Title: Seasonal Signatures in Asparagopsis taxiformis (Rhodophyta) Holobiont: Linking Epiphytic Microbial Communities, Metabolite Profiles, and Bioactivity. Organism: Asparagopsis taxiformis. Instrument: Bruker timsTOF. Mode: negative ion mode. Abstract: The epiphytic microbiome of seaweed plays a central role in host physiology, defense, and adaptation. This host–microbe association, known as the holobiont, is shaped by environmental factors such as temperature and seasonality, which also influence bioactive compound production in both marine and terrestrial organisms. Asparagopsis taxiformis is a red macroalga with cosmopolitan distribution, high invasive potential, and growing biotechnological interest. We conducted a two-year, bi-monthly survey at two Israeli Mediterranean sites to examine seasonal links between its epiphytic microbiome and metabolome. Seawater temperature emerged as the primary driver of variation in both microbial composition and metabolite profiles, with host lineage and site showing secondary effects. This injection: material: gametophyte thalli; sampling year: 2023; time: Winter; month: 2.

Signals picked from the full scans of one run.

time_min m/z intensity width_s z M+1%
5.98 417.8578 1.9e3 59 - -
5.98 184.9684 1.7e3 30 - -
6.02 267.1969 2.3e3 9 - -
6.02 269.1224 1.8e3 8 - -
6.02 606.7817 1.2e3 10 - -
6.04 364.8753 2.4e3 60 - -
6.04 352.8647 2.0e3 69 - -
6.07 545.2531 2.6e3 28 - -
6.07 245.1553 2.2e3 15 - -
6.09 311.2233 1.7e3 11 - -
6.09 367.2501 1.2e3 6 - -
6.14 308.1878 1.9e3 7 - -
6.14 204.9711 1.9e3 126 - -
6.16 313.2394 1.5e3 7 - -
6.16 410.8264 1.5e3 6 - -
6.16 458.8294 1.4e3 11 - -
6.17 166.9577 2.3e3 115 - -
6.17 265.1818 2.1e3 8 - -
6.17 246.9303 1.3e3 11 - -
6.22 574.5009 2.9e3 5 - -
6.22 269.2130 2.3e3 14 - -
6.22 117.9288 2.3e3 296 - -
6.22 291.1965 1.9e3 4 - -
6.22 236.1061 1.4e3 26 - -
6.24 376.9073 1.9e3 99 - -
6.26 270.9431 1.9e3 132 - -
6.28 207.1397 2.7e3 6 - -
6.28 328.1691 2.5e3 5 - -
6.28 220.1474 2.3e3 7 - -
6.34 246.9430 1.6e3 29 - -
6.34 246.8986 1.4e3 10 - -
6.36 456.8355 2.3e3 76 - -
6.36 347.8872 2.1e3 62 - -
6.38 612.7981 2.1e3 75 - -
6.39 315.2555 2.1e3 5 - -
6.39 310.9356 1.9e3 71 - -
6.39 522.8075 1.5e3 39 - -
6.41 241.2178 2.0e3 20 - -
6.41 144.9649 1.5e3 12 - -
6.41 458.8296 1.3e3 12 - -
6.44 260.1956 2.6e3 32 - -
6.44 367.8835 1.8e3 39 - -
6.46 267.1971 2.1e3 12 - -
6.46 546.8263 1.9e3 62 - -
6.50 619.2187 2.1e3 5 - -
6.52 597.2362 2.1e3 5 - -
6.52 293.2122 1.8e3 10 - -
6.54 246.8994 1.2e3 8 - -
6.59 185.1547 1.6e3 5 - -
6.63 421.1434 2.9e3 9 - -
6.63 429.1564 1.8e3 5 - -
6.72 577.2696 2.9e3 7 - -
6.75 637.2273 2.8e3 6 - -
6.75 505.2577 1.7e3 6 - -
6.77 633.2436 2.9e3 6 - -
6.77 611.2608 2.4e3 6 - -
6.80 613.2154 2.5e3 7 - -
6.82 434.8459 1.3e3 17 - -
6.82 144.9653 1.2e3 14 - -
6.84 285.2080 3.0e3 46 - -
6.86 471.1423 1.8e3 9 - -
6.89 457.1264 2.0e3 7 - -
6.91 204.9713 1.3e3 10 - -
7.01 617.2786 2.9e3 12 - -
7.01 745.2066 2.6e3 14 - -
7.01 274.1820 2.6e3 9 - -
7.01 811.1762 1.4e3 9 - -
7.04 525.2220 2.0e3 8 - -
7.04 721.1833 1.4e3 6 - -
7.06 613.2449 2.8e3 8 - -
7.06 593.2386 2.6e3 9 - -
7.06 615.2263 2.0e3 9 - -
7.06 635.2266 1.7e3 9 - -
7.06 657.2074 1.5e3 6 - -
7.09 299.0448 2.0e3 11 - -
7.09 675.2410 1.7e3 6 - -
7.09 681.2520 1.5e3 8 - -
7.09 699.2004 1.5e3 6 - -
7.14 449.1597 1.7e3 8 - -
7.14 718.3163 1.1e3 8 - -
7.16 697.2656 2.7e3 7 - -
7.16 471.1417 1.8e3 7 - -
7.21 194.9064 2.0e3 51 - -
7.21 321.2438 1.8e3 7 - -
7.25 328.8807 1.7e3 39 - -
7.27 553.2538 2.9e3 6 - -
7.27 353.2162 1.6e3 7 - -
7.27 416.8425 1.6e3 44 - -
7.31 310.8784 2.2e3 58 - -
7.31 394.8519 1.8e3 18 - -
7.31 506.8329 1.5e3 17 - -
7.33 440.8613 2.4e3 50 - -
7.35 857.1547 2.1e3 4 - -
7.38 411.2757 3.0e3 5 - -
7.38 379.1929 2.7e3 8 - -
7.40 485.1579 2.0e3 8 - -
7.40 463.1752 1.2e3 8 - -
7.42 903.4773 1.9e3 25 - -
7.42 288.8879 1.3e3 18 - -
7.44 162.9605 2.5e3 63 - -
7.51 705.3532 2.8e3 5 - -
7.51 699.3819 2.7e3 5 - -
7.51 285.2077 1.4e3 13 - -
7.53 217.0035 1.2e3 7 - -
7.55 605.2996 2.7e3 5 - -
7.61 244.9064 2.4e3 55 - -
7.61 506.8336 1.4e3 19 - -
7.61 270.9433 1.4e3 9 - -
7.63 350.8712 2.1e3 49 - -
7.63 419.1509 1.6e3 5 - -
7.63 172.8434 1.3e3 20 - -
7.67 417.2112 2.5e3 8 - -
7.67 166.9578 1.6e3 49 - -
7.68 144.9757 1.6e3 42 - -
7.72 352.8637 1.6e3 48 - -
7.76 286.8912 1.8e3 47 - -
7.76 144.9651 1.5e3 26 - -
7.76 194.9065 1.3e3 18 - -
7.78 246.8988 2.2e3 74 - -
7.81 418.3011 2.6e3 4 - -
7.81 413.2923 1.9e3 4 - -
7.83 263.1659 2.7e3 4 - -
7.98 269.2128 1.7e3 49 - -
8.00 383.1754 1.4e3 12 - -
8.02 367.1635 1.6e3 18 - -
8.10 859.5125 1.3e3 14 - -
8.12 513.3052 3.0e3 9 - -
8.12 527.3000 2.6e3 5 - -
8.14 823.5374 2.4e3 57 - -
8.14 403.2890 2.2e3 9 - -
8.14 577.2682 2.0e3 8 - -
8.14 419.1522 1.6e3 9 - -
8.16 903.5148 2.5e3 10 - -
8.17 397.2974 2.6e3 9 - -
8.23 824.5411 1.5e3 31 - -
8.27 489.2694 1.9e3 51 - -
8.29 345.2833 1.2e3 16 - -
8.31 884.5613 2.3e3 51 - -
8.31 144.9648 1.3e3 12 - -
8.33 443.1425 2.3e3 49 - -
8.41 469.2393 2.0e3 78 - -
8.43 430.2503 1.7e3 40 - -
8.45 134.9733 2.1e3 69 - -
8.45 272.2321 1.3e3 31 - -
8.46 872.4918 2.2e3 21 - -
8.55 795.5046 1.1e3 8 - -
8.61 343.2683 2.4e3 41 - -
8.61 433.3330 2.0e3 4 - -
8.63 819.5267 2.6e3 28 1 57
8.67 783.4387 1.3e3 5 - -
8.69 116.9727 1.3e3 18 - -
8.69 221.0674 1.2e3 18 - -
8.71 577.2667 1.9e3 6 - -
8.71 809.4982 1.9e3 27 - -
8.71 468.2344 1.5e3 35 - -
8.71 470.2618 1.5e3 29 - -
8.71 236.1061 1.3e3 7 - -
8.71 299.0454 1.0e3 12 - -
8.75 809.4510 2.8e3 5 - -
8.75 781.4685 2.8e3 11 - -
8.75 769.5111 2.5e3 20 1 48
8.78 759.4833 1.7e3 18 - -
8.78 745.4985 1.5e3 15 - -
8.82 672.4889 2.3e3 11 - -
8.82 154.9477 2.1e3 59 - -
8.82 172.9583 1.7e3 59 - -
8.82 757.5116 1.4e3 5 - -
8.85 414.3234 2.2e3 8 - -
8.85 368.3173 2.0e3 8 - -
8.87 783.4823 2.1e3 11 - -
8.91 351.3274 1.8e3 30 - -
8.91 439.3580 1.4e3 12 - -
8.94 297.2441 1.7e3 54 - -
8.94 423.0278 1.6e3 28 - -
8.94 487.1931 1.5e3 53 - -
8.99 293.2496 2.8e3 13 - -
8.99 621.4048 2.4e3 7 - -
8.99 367.1634 1.4e3 44 - -
9.02 411.1700 1.7e3 20 - -
9.02 425.1854 1.3e3 11 - -
9.05 425.3639 2.7e3 13 - -
9.07 861.4839 1.7e3 8 - -
9.07 285.2636 1.6e3 18 - -
9.07 437.3096 1.5e3 7 - -
9.10 447.2387 1.7e3 61 - -
9.10 419.1522 1.6e3 34 - -
9.10 456.2713 1.2e3 8 - -
9.16 489.1913 1.5e3 49 - -
9.19 321.2420 2.9e3 7 - -
9.19 775.4667 2.7e3 7 - -
9.19 869.5109 2.2e3 9 - -
9.19 695.4894 1.9e3 14 - -
9.19 406.2887 1.2e3 14 - -
9.19 174.8412 1.2e3 12 - -
9.25 496.2830 2.3e3 23 - -
9.25 668.3183 1.9e3 44 - -
9.25 678.2791 1.4e3 18 - -
9.27 556.3018 1.4e3 16 - -
9.31 572.4365 2.9e3 11 - -
9.31 476.2763 2.5e3 25 - -
